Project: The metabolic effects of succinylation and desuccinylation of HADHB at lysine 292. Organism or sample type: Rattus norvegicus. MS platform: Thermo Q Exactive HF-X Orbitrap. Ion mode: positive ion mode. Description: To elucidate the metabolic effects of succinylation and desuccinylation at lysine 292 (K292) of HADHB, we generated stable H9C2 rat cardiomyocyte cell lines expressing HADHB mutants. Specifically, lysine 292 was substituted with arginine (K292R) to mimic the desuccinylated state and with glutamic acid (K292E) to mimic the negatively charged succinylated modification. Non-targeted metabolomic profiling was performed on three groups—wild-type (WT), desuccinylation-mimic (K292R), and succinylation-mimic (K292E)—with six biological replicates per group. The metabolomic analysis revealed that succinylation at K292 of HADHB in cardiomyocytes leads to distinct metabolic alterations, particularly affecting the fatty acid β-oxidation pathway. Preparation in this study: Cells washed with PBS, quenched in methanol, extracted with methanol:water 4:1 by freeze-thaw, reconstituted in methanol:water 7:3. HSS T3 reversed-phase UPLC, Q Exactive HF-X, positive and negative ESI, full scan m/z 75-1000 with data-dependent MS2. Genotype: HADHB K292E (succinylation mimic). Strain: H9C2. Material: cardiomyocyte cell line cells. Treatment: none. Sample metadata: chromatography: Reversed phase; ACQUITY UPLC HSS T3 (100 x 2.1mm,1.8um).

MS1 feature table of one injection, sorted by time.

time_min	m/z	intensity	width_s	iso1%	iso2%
9.24	185.0500	1.6e6	38	-	-
9.24	149.0308	8.5e5	7	-	-
9.24	113.0964	8.5e5	4	-	-
9.24	167.9819	8.4e5	9	-	-
9.25	227.0600	3.0e6	26	-	-
9.25	196.9798	1.8e6	13	-	-
9.25	291.9071	1.8e6	21	-	-
9.25	151.5068	1.2e6	12	-	-
9.25	163.1245	9.7e5	20	-	-
9.26	84.0813	8.8e6	34	-	-
9.26	168.1234	8.6e5	14	-	-
9.28	143.0399	2.3e6	32	-	-
9.28	197.0219	1.5e6	44	-	-
9.28	309.2825	8.4e5	29	-	-
9.29	186.1184	8.9e5	38	-	-
9.30	90.0090	4.2e6	13	-	-
9.30	684.1983	1.0e6	12	-	-
9.30	109.9791	8.9e5	14	-	-
9.30	228.1956	8.4e5	5	-	-
9.31	401.2866	1.8e6	12	-	-
9.31	136.9403	8.3e5	21	-	-
9.32	284.9714	9.6e5	9	-	-
9.32	75.0577	9.2e5	13	-	-
9.34	75.0641	6.2e6	43	-	-
9.34	281.0221	8.3e5	8	-	-
9.35	86.0605	2.7e6	38	-	-
9.35	115.5221	2.3e6	22	-	-
9.35	127.1233	9.5e5	35	-	-
9.36	165.9943	2.9e6	30	-	-
9.36	239.0111	9.4e5	16	-	-
9.37	684.2079	8.8e5	13	-	-
9.40	121.0237	1.1e6	10	-	-
9.44	403.3591	8.6e5	6	-	-
9.46	106.5394	9.7e5	17	-	-
9.48	205.0083	9.3e5	32	-	-
9.50	109.0765	8.4e5	29	-	-
9.51	84.0812	1.0e7	16	-	-
9.51	196.9798	1.5e6	7	-	-
9.63	85.0766	1.7e6	7	-	-
9.66	80.0500	1.0e7	16	-	-
9.66	75.0573	8.3e5	14	-	-
9.68	168.9821	8.5e5	38	-	-
9.71	106.5394	8.3e5	20	-	-
9.75	281.1649	8.9e5	17	-	-
9.86	75.0576	1.1e6	9	-	-
